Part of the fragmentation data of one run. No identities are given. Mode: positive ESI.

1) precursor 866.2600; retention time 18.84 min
│ mz │ Relative intensity │
│ 355.0563 │ 999 │
│ 356.0754 │ 457 │
│ 357.1281 │ 640 │
│ 373.1497 │ 177 │
│ 429.0673 │ 130 │
│ 445.2144 │ 130 │
│ 447.1390 │ 193 │
│ 503.2178 │ 127 │
│ 504.0418 │ 147 │
│ 505.0657 │ 375 │
│ 579.1980 │ 186 │
│ 816.4385 │ 339 │
│ 817.1599 │ 735 │
│ 831.0989 │ 464 │

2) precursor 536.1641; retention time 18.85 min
│ mz │ Relative intensity │
│ 147.0655 │ 167 │
│ 149.0448 │ 572 │
│ 167.0554 │ 80 │
│ 221.0844 │ 145 │
│ 223.0637 │ 113 │
│ 239.0953 │ 48 │
│ 281.0511 │ 999 │
│ 299.0616 │ 727 │
│ 326.9657 │ 147 │
│ 341.0176 │ 155 │
│ 344.9765 │ 211 │
│ 359.0287 │ 120 │
│ 415.0368 │ 480 │

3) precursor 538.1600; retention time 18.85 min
│ mz │ Relative intensity │
│ 147.0653 │ 221 │
│ 149.0447 │ 840 │
│ 151.0416 │ 238 │
│ 221.0841 │ 193 │
│ 281.0509 │ 861 │
│ 282.0512 │ 355 │
│ 283.0480 │ 999 │
│ 299.0611 │ 657 │
│ 300.0616 │ 276 │
│ 301.0588 │ 694 │
│ 343.0148 │ 184 │
│ 346.9736 │ 272 │
│ 361.0264 │ 158 │
│ 417.0341 │ 976 │

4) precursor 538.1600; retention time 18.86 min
│ mz │ Relative intensity │
│ 281.0558 │ 107 │
│ 282.0321 │ 53 │
│ 283.0556 │ 122 │
│ 505.0987 │ 461 │
│ 521.0331 │ 999 │

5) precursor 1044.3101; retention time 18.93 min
│ mz │ Relative intensity │
│ 267.0688 │ 126 │
│ 818.9938 │ 173 │
│ 821.1506 │ 167 │
│ 897.1968 │ 339 │
│ 925.9695 │ 95 │
│ 952.8037 │ 173 │
│ 986.2739 │ 159 │
│ 996.5014 │ 127 │
│ 1008.5305 │ 99 │
│ 1013.0109 │ 178 │
│ 1025.7595 │ 163 │
│ 1026.8054 │ 122 │
│ 1028.1461 │ 999 │
│ 1029.1014 │ 360 │

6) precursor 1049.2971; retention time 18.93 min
│ mz │ Relative intensity │
│ 309.3259 │ 122 │
│ 310.1952 │ 77 │
│ 385.2786 │ 81 │
│ 727.7057 │ 66 │
│ 806.3028 │ 91 │
│ 851.5897 │ 87 │
│ 913.3768 │ 181 │
│ 959.6781 │ 83 │
│ 989.1417 │ 106 │
│ 991.6690 │ 140 │
│ 1011.5488 │ 111 │
│ 1020.7829 │ 109 │
│ 1030.7017 │ 121 │
│ 1033.2469 │ 999 │

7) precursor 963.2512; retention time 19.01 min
│ mz │ Relative intensity │
│ 280.9342 │ 305 │
│ 354.9330 │ 395 │
│ 429.0784 │ 744 │
│ 503.1454 │ 887 │
│ 801.5956 │ 241 │
│ 827.5639 │ 297 │
│ 878.5591 │ 271 │
│ 901.0916 │ 268 │
│ 902.8245 │ 299 │
│ 927.6438 │ 459 │
│ 928.8644 │ 526 │
│ 944.6868 │ 352 │
│ 945.8099 │ 999 │
│ 946.7889 │ 454 │

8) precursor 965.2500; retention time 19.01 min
│ mz │ Relative intensity │
│ 281.0281 │ 200 │
│ 429.0520 │ 325 │
│ 430.1801 │ 296 │
│ 432.4429 │ 200 │
│ 557.4062 │ 278 │
│ 659.5881 │ 190 │
│ 781.7303 │ 208 │
│ 805.1185 │ 189 │
│ 848.4335 │ 229 │
│ 880.9005 │ 227 │
│ 904.8900 │ 266 │
│ 930.3760 │ 766 │
│ 947.7464 │ 999 │
│ 948.9913 │ 433 │

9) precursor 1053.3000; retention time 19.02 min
│ mz │ Relative intensity │
│ 741.5286 │ 330 │
│ 763.6114 │ 295 │
│ 796.2982 │ 242 │
│ 816.9402 │ 283 │
│ 897.6737 │ 339 │
│ 905.2311 │ 263 │
│ 906.8898 │ 515 │
│ 953.9395 │ 213 │
│ 969.0007 │ 407 │
│ 985.1251 │ 658 │
│ 1011.7621 │ 275 │
│ 1027.1613 │ 362 │
│ 1030.3480 │ 309 │
│ 1035.5662 │ 999 │

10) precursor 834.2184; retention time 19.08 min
│ mz │ Relative intensity │
│ 149.0449 │ 72 │
│ 207.0322 │ 40 │
│ 223.0637 │ 300 │
│ 225.0428 │ 146 │
│ 266.9989 │ 124 │
│ 281.0511 │ 392 │
│ 285.0096 │ 246 │
│ 299.0615 │ 296 │
│ 341.0175 │ 273 │
│ 355.0697 │ 999 │
│ 359.0284 │ 224 │
│ 371.1004 │ 46 │
│ 429.0881 │ 108 │

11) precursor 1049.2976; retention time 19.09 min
│ mz │ Relative intensity │
│ 309.1668 │ 200 │
│ 584.2111 │ 145 │
│ 671.5834 │ 101 │
│ 777.6006 │ 116 │
│ 903.2994 │ 199 │
│ 930.9435 │ 128 │
│ 943.2289 │ 161 │
│ 964.3217 │ 171 │
│ 991.0730 │ 134 │
│ 991.9914 │ 146 │
│ 1013.0215 │ 102 │
│ 1014.6267 │ 141 │
│ 1031.7980 │ 184 │
│ 1049.2970 │ 999 │

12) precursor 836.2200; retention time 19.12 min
│ mz │ Relative intensity │
│ 223.0637 │ 380 │
│ 225.0444 │ 187 │
│ 281.0511 │ 475 │
│ 282.0521 │ 180 │
│ 283.0484 │ 192 │
│ 285.0095 │ 357 │
│ 299.0609 │ 337 │
│ 341.0176 │ 290 │
│ 343.0156 │ 178 │
│ 355.0699 │ 999 │
│ 356.0703 │ 469 │
│ 357.0672 │ 676 │
│ 359.0289 │ 192 │
│ 361.0262 │ 180 │

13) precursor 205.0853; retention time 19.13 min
│ mz │ Relative intensity │
│ 104.0709 │ 73 │
│ 105.0737 │ 66 │
│ 145.0637 │ 47 │
│ 163.1105 │ 51 │
│ 163.9677 │ 109 │
│ 164.8541 │ 45 │
│ 182.9650 │ 88 │
│ 202.2605 │ 46 │
│ 205.0858 │ 999 │

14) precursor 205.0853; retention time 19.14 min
│ mz │ Relative intensity │
│ 104.0101 │ 144 │
│ 104.9941 │ 115 │
│ 148.9178 │ 999 │
│ 164.0715 │ 242 │
│ 177.0869 │ 48 │
│ 187.1368 │ 92 │

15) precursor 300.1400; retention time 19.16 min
│ mz │ Relative intensity │
│ 160.1889 │ 78 │
│ 168.1725 │ 265 │
│ 215.2262 │ 81 │
│ 215.8318 │ 140 │
│ 222.8953 │ 304 │
│ 236.9834 │ 94 │
│ 240.1407 │ 309 │
│ 241.2119 │ 122 │
│ 242.1552 │ 85 │
│ 254.2810 │ 72 │
│ 258.2323 │ 102 │
│ 276.9350 │ 96 │
│ 282.2137 │ 999 │
│ 283.1240 │ 758 │

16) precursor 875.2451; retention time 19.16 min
│ mz │ Relative intensity │
│ 124.9264 │ 468 │
│ 124.9314 │ 562 │
│ 162.0947 │ 564 │
│ 169.8859 │ 540 │
│ 278.0774 │ 582 │
│ 337.8618 │ 606 │
│ 357.1456 │ 999 │
│ 629.0983 │ 670 │
│ 639.5323 │ 732 │
│ 640.9753 │ 554 │
│ 672.3916 │ 584 │
│ 688.7112 │ 565 │
│ 783.2809 │ 588 │
│ 831.9660 │ 620 │

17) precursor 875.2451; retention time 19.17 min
│ mz │ Relative intensity │
│ 557.4672 │ 249 │
│ 602.5860 │ 233 │
│ 643.5324 │ 319 │
│ 677.6055 │ 192 │
│ 729.6591 │ 244 │
│ 745.4751 │ 362 │
│ 790.2751 │ 520 │
│ 812.2500 │ 198 │
│ 814.7713 │ 550 │
│ 815.6312 │ 219 │
│ 816.7026 │ 352 │
│ 828.4277 │ 211 │
│ 856.6944 │ 902 │
│ 857.6523 │ 999 │

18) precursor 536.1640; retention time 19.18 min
│ mz │ Relative intensity │
│ 147.0656 │ 144 │
│ 149.0448 │ 555 │
│ 167.0554 │ 80 │
│ 221.0843 │ 150 │
│ 223.0637 │ 106 │
│ 225.0429 │ 43 │
│ 239.0949 │ 48 │
│ 281.0510 │ 999 │
│ 299.0614 │ 774 │
│ 326.9656 │ 145 │
│ 341.0174 │ 150 │
│ 344.9762 │ 207 │
│ 359.0284 │ 128 │
│ 415.0366 │ 465 │

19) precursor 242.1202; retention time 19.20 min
│ mz │ Relative intensity │
│ 109.1073 │ 91 │
│ 113.0779 │ 84 │
│ 155.9844 │ 142 │
│ 169.0782 │ 191 │
│ 182.1254 │ 999 │
│ 183.0638 │ 200 │
│ 192.1310 │ 94 │
│ 200.1379 │ 154 │
│ 200.9167 │ 78 │
│ 214.7797 │ 118 │
│ 223.2789 │ 366 │
│ 224.1599 │ 656 │
│ 225.2451 │ 329 │
│ 233.2721 │ 65 │

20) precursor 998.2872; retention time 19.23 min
│ mz │ Relative intensity │
│ 266.9801 │ 343 │
│ 355.0548 │ 954 │
│ 372.1334 │ 286 │
│ 429.1675 │ 530 │
│ 430.0563 │ 595 │
│ 502.9988 │ 503 │
│ 504.1597 │ 747 │
│ 925.4899 │ 295 │
│ 939.8037 │ 404 │
│ 941.4464 │ 310 │
│ 961.0444 │ 269 │
│ 963.3286 │ 540 │
│ 964.0727 │ 999 │
│ 981.7221 │ 310 │

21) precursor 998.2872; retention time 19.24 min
│ mz │ Relative intensity │
│ 267.1105 │ 213 │
│ 281.0152 │ 377 │
│ 299.0939 │ 195 │
│ 341.1094 │ 289 │
│ 355.1404 │ 414 │
│ 371.3079 │ 358 │
│ 429.0695 │ 686 │
│ 445.2200 │ 218 │
│ 503.1399 │ 999 │
│ 913.4900 │ 257 │
│ 940.6559 │ 191 │
│ 963.0893 │ 938 │
│ 979.8737 │ 159 │
│ 980.8037 │ 167 │

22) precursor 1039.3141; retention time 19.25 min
│ mz │ Relative intensity │
│ 573.5130 │ 360 │
│ 635.1337 │ 500 │
│ 645.5246 │ 353 │
│ 781.4473 │ 444 │
│ 783.1186 │ 493 │
│ 922.6964 │ 427 │
│ 955.2626 │ 905 │
│ 979.9452 │ 390 │
│ 980.7850 │ 377 │
│ 986.8843 │ 362 │
│ 1005.1875 │ 999 │
│ 1021.6685 │ 695 │
│ 1022.7004 │ 352 │
│ 1023.6011 │ 708 │

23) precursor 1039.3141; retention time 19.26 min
│ mz │ Relative intensity │
│ 312.1059 │ 328 │
│ 411.1414 │ 348 │
│ 411.9926 │ 863 │
│ 705.2628 │ 343 │
│ 719.5079 │ 422 │
│ 755.4319 │ 287 │
│ 961.8546 │ 304 │
│ 979.7449 │ 464 │
│ 995.8757 │ 326 │
│ 1001.0957 │ 621 │
│ 1004.0724 │ 792 │
│ 1020.8625 │ 662 │
│ 1021.8134 │ 999 │
│ 1022.8646 │ 572 │

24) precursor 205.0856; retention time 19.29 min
│ mz │ Relative intensity │
│ 104.0673 │ 147 │
│ 105.1016 │ 60 │
│ 148.9330 │ 999 │
│ 163.8842 │ 249 │
│ 177.0311 │ 111 │
│ 187.1496 │ 126 │

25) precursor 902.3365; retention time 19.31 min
│ mz │ Relative intensity │
│ 280.9300 │ 408 │
│ 298.9363 │ 121 │
│ 341.0168 │ 68 │
│ 355.0056 │ 76 │
│ 428.9913 │ 527 │
│ 502.9644 │ 999 │
│ 739.0776 │ 64 │
│ 740.4744 │ 140 │
│ 741.1819 │ 469 │
│ 817.1307 │ 62 │
│ 840.0056 │ 61 │
│ 841.7571 │ 68 │
│ 883.7081 │ 139 │
│ 884.6614 │ 100 │

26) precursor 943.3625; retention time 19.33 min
│ mz │ Relative intensity │
│ 641.4590 │ 163 │
│ 801.8802 │ 217 │
│ 857.5773 │ 158 │
│ 858.2041 │ 306 │
│ 879.3785 │ 176 │
│ 881.6332 │ 185 │
│ 882.7685 │ 510 │
│ 883.7055 │ 592 │
│ 884.5872 │ 179 │
│ 896.7048 │ 279 │
│ 897.7330 │ 202 │
│ 906.9802 │ 388 │
│ 924.8308 │ 999 │
│ 925.5710 │ 610 │

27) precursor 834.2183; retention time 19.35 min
│ mz │ Relative intensity │
│ 149.0448 │ 58 │
│ 207.0327 │ 41 │
│ 223.0637 │ 312 │
│ 225.0429 │ 140 │
│ 266.9991 │ 126 │
│ 281.0511 │ 368 │
│ 285.0096 │ 272 │
│ 299.0615 │ 278 │
│ 341.0176 │ 245 │
│ 355.0699 │ 999 │
│ 359.0285 │ 184 │
│ 371.1013 │ 51 │
│ 429.0881 │ 89 │

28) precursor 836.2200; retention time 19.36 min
│ mz │ Relative intensity │
│ 223.0635 │ 444 │
│ 225.0439 │ 247 │
│ 266.9985 │ 150 │
│ 281.0511 │ 537 │
│ 282.0518 │ 162 │
│ 283.0479 │ 197 │
│ 285.0092 │ 387 │
│ 287.0062 │ 149 │
│ 299.0613 │ 381 │
│ 341.0175 │ 245 │
│ 355.0696 │ 999 │
│ 356.0699 │ 551 │
│ 357.0669 │ 773 │
│ 359.0288 │ 187 │

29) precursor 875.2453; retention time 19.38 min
│ mz │ Relative intensity │
│ 589.1932 │ 274 │
│ 601.4697 │ 257 │
│ 657.5253 │ 217 │
│ 700.6161 │ 385 │
│ 761.4471 │ 262 │
│ 790.2072 │ 999 │
│ 814.7404 │ 739 │
│ 815.6643 │ 345 │
│ 817.0383 │ 378 │
│ 828.6423 │ 242 │
│ 838.8730 │ 353 │
│ 839.6923 │ 221 │
│ 856.4203 │ 875 │
│ 857.3770 │ 796 │

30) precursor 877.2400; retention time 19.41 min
│ mz │ Relative intensity │
│ 362.1648 │ 100 │
│ 410.5029 │ 114 │
│ 571.5452 │ 115 │
│ 671.7908 │ 129 │
│ 734.2891 │ 115 │
│ 748.3826 │ 129 │
│ 776.2320 │ 124 │
│ 777.5765 │ 125 │
│ 786.1227 │ 106 │
│ 817.1021 │ 256 │
│ 840.7595 │ 117 │
│ 848.7001 │ 102 │
│ 859.5329 │ 999 │
│ 860.6688 │ 232 │

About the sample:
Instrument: LTQ Velos ETD
Study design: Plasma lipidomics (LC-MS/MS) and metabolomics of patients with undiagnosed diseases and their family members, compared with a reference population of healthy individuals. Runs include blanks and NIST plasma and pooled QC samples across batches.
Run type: blank
Method: LC-MS/MS lipidomics, positive mode
Title: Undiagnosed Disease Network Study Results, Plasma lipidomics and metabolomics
